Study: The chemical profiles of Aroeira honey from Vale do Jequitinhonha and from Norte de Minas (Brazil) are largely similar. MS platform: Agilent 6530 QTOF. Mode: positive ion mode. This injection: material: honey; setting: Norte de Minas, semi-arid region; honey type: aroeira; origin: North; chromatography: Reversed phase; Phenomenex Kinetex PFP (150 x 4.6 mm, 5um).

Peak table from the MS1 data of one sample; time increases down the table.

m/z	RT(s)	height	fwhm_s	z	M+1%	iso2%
184.081	630	1.1e3	11	-	-	-
539.269	631	9.7e2	6	-	-	-
374.197	631	1.2e3	3	-	-	-
355.130	632	2.1e3	3	-	-	-
409.183	632	1.9e3	8	-	-	-
216.980	632	1.1e3	21	-	-	-
116.932	632	1.0e3	14	-	-	-
209.116	632	2.8e3	9	-	-	-
209.153	632	1.7e3	4	-	-	-
217.105	632	1.6e3	3	-	-	-
249.146	632	1.3e3	7	-	-	-
517.226	632	1.3e3	5	-	-	-
279.159	632	1.2e3	12	-	-	-
377.215	632	9.3e2	9	-	-	-
383.135	633	1.8e3	5	-	-	-
125.058	633	1.3e3	5	-	-	-
234.150	633	1.1e3	25	-	-	-
197.050	633	3.1e3	5	-	-	-
217.075	633	2.9e3	4	-	-	-
315.157	633	2.0e3	17	-	-	-
308.223	633	1.7e3	4	-	-	-
388.131	633	1.5e3	45	-	-	-
318.160	633	9.4e2	7	-	-	-
487.215	634	3.1e3	4	1	31	-
216.102	634	3.1e3	5	-	-	-
303.180	634	1.8e3	9	-	-	-
245.080	634	1.3e3	14	-	-	-
371.166	634	1.1e3	3	-	-	-
241.944	634	2.3e3	69	-	-	-
199.065	634	2.1e3	7	-	-	-
333.155	634	2.1e3	9	-	-	-
303.144	634	1.5e3	6	-	-	-
109.074	634	1.5e3	8	-	-	-
241.143	634	1.3e3	8	-	-	-
267.113	634	1.2e3	4	-	-	-
153.091	634	1.0e3	7	-	-	-
217.107	635	2.3e3	8	1	26	-
317.119	635	1.2e3	15	-	-	-
449.791	635	1.0e3	22	-	-	-
274.182	635	1.0e3	4	-	-	-
179.144	635	2.9e3	21	-	-	-
111.045	635	1.5e3	10	-	-	-
151.036	635	1.3e3	5	-	-	-
110.071	635	1.3e3	22	-	-	-
265.025	635	1.2e3	3	-	-	-
253.105	635	1.1e3	5	-	-	-
170.996	635	1.1e3	19	-	-	-
307.115	636	2.7e3	6	-	-	-
477.203	636	2.1e3	5	-	-	-
239.126	636	1.1e3	25	-	-	-
245.099	636	9.5e2	5	-	-	-
201.125	636	1.3e3	21	-	-	-
111.090	636	1.2e3	8	-	-	-
152.984	636	1.0e3	7	-	-	-
353.303	636	9.8e2	14	-	-	-
173.081	637	2.8e3	5	-	-	-
263.125	637	1.6e3	5	-	-	-
285.162	637	1.4e3	5	-	-	-
350.104	637	1.1e3	12	-	-	-
111.011	637	9.9e2	24	-	-	-
339.135	637	1.8e3	5	-	-	-
363.123	637	1.3e3	5	-	-	-
277.105	637	1.1e3	4	-	-	-
240.994	637	9.8e2	4	-	-	-
240.941	638	2.1e3	4	-	-	-
365.106	638	1.2e3	11	-	-	-
167.069	638	1.1e3	6	-	-	-
443.251	638	1.0e3	4	-	-	-
268.066	638	9.8e2	2	-	-	-
122.127	638	9.6e2	6	-	-	-
109.066	638	2.7e3	10	-	-	-
251.127	638	2.4e3	4	-	-	-
235.045	638	1.7e3	3	-	-	-
189.050	638	1.6e3	4	-	-	-
460.276	638	1.4e3	4	-	-	-
381.180	638	1.2e3	5	-	-	-
151.113	638	1.1e3	11	-	-	-
150.091	638	1.1e3	9	-	-	-
355.103	639	1.5e3	3	-	-	-
348.088	639	1.2e3	7	-	-	-
371.129	639	1.2e3	6	-	-	-
197.049	639	1.1e3	6	-	-	-
289.129	639	9.2e2	9	-	-	-
309.128	639	1.9e3	4	-	-	-
356.177	639	1.6e3	13	-	-	-
136.113	639	1.4e3	23	-	-	-
264.160	639	1.1e3	4	-	-	-
333.157	640	2.1e3	5	-	-	-
517.226	640	1.5e3	4	-	-	-
215.125	640	1.2e3	5	-	-	-
181.123	640	1.1e3	5	-	-	-
327.143	640	1.4e3	3	-	-	-
303.177	640	1.2e3	6	-	-	-
239.089	641	2.4e3	8	-	-	-
345.155	641	1.7e3	7	-	-	-
379.101	641	1.3e3	4	-	-	-
363.116	641	1.2e3	3	-	-	-
382.148	642	1.2e3	14	-	-	-
335.101	642	2.9e3	4	-	-	-
123.080	642	1.7e3	7	-	-	-
123.117	642	1.7e3	12	-	-	-
211.026	642	1.2e3	10	-	-	-
263.090	642	1.1e3	6	-	-	-
383.123	643	1.3e3	3	-	-	-
547.201	643	1.2e3	14	-	-	-
564.359	643	1.2e3	4	-	-	-
449.789	643	9.9e2	4	-	-	-
431.102	643	2.2e3	3	-	-	-
369.150	643	2.2e3	5	-	-	-
265.055	643	1.8e3	4	-	-	-
220.097	643	1.3e3	3	-	-	-
292.988	643	1.1e3	2	-	-	-
333.007	643	9.9e2	4	-	-	-
151.076	644	2.9e3	5	-	-	-
207.033	644	2.9e3	5	-	-	-
105.070	644	2.7e3	13	-	-	-
223.006	644	2.6e3	5	-	-	-
219.061	644	2.2e3	6	-	-	-
314.129	644	2.1e3	6	-	-	-
296.151	644	1.1e3	3	-	-	-
350.106	644	1.1e3	4	-	-	-
473.829	644	1.0e3	17	-	-	-
137.060	644	3.6e3	4	-	-	-
135.079	644	1.8e3	8	-	-	-
134.071	644	1.4e3	6	-	-	-
119.050	644	1.3e3	6	-	-	-
281.098	644	1.0e3	7	-	-	-
159.083	644	9.7e2	7	-	-	-
241.104	645	2.9e3	7	-	-	-
281.035	645	2.4e3	5	-	-	-
169.053	645	1.8e3	6	-	-	-
179.070	645	1.5e3	13	-	-	-
145.074	645	1.3e3	20	-	-	-
167.034	645	1.4e3	8	-	-	-
349.185	645	1.1e3	15	-	-	-
158.061	645	1.0e3	6	-	-	-
216.978	645	1.0e3	8	-	-	-
348.084	645	9.4e2	4	-	-	-
315.151	646	1.9e3	6	-	-	-
261.120	646	1.7e3	7	-	-	-
148.076	646	1.2e3	4	-	-	-
189.067	646	9.3e2	6	-	-	-
363.133	646	2.9e3	4	-	-	-
130.066	646	2.3e3	6	-	-	-
165.055	646	1.8e3	4	-	-	-
116.072	646	9.8e2	6	-	-	-
285.129	647	1.6e3	4	-	-	-
371.131	647	1.4e3	4	-	-	-
245.079	647	1.1e3	5	-	-	-
118.066	647	1.0e3	9	-	-	-
127.040	647	9.7e2	8	-	-	-
223.064	647	9.6e2	37	-	-	-
583.297	647	9.6e2	5	-	-	-
103.055	647	9.3e2	7	-	-	-
487.216	647	3.1e3	4	-	-	-
267.114	647	2.3e3	31	-	-	-
373.184	647	2.0e3	4	-	-	-
223.094	647	1.3e3	14	-	-	-
363.169	647	1.1e3	5	-	-	-
128.143	647	9.9e2	9	-	-	-
255.269	647	9.4e2	8	-	-	-
265.023	648	1.6e3	17	-	-	-
441.299	648	1.0e3	29	-	-	-
189.129	648	9.5e2	6	-	-	-
150.092	648	2.2e3	5	-	-	-
943.993	648	1.6e3	15	-	-	-
146.060	648	1.3e3	23	-	-	-
221.116	649	1.3e3	5	-	-	-
351.138	649	1.1e3	10	-	-	-
304.158	649	1.0e3	4	-	-	-
353.158	649	1.0e3	9	-	-	-
162.114	649	9.1e2	24	-	-	-
335.104	649	2.2e3	5	-	-	-
324.137	649	1.4e3	9	-	-	-
345.150	649	1.2e3	6	-	-	-
305.156	649	1.1e3	7	-	-	-
137.096	650	2.0e3	16	-	-	-
303.146	650	1.3e3	15	-	-	-
261.043	650	1.3e3	7	-	-	-
244.125	650	1.3e3	5	-	-	-
167.070	650	1.1e3	5	-	-	-
201.123	650	1.1e3	8	-	-	-
353.302	650	1.0e3	14	-	-	-
285.159	650	9.8e2	5	-	-	-
271.151	650	9.5e2	5	-	-	-
177.127	650	3.3e3	5	-	-	-
139.076	650	3.0e3	4	-	-	-
335.097	650	2.8e3	4	-	-	-
187.111	650	2.8e3	4	-	-	-
195.139	650	2.0e3	4	-	-	-
303.076	650	1.2e3	5	-	-	-
147.081	650	1.1e3	15	-	-	-
297.058	650	1.1e3	5	-	-	-
268.064	650	1.1e3	10	-	-	-
255.267	650	1.0e3	8	-	-	-
307.085	651	3.4e3	5	-	-	-
163.112	651	3.1e3	4	-	-	-
117.070	651	1.2e3	7	-	-	-
400.220	651	1.1e3	4	-	-	-
174.091	651	1.1e3	4	-	-	-
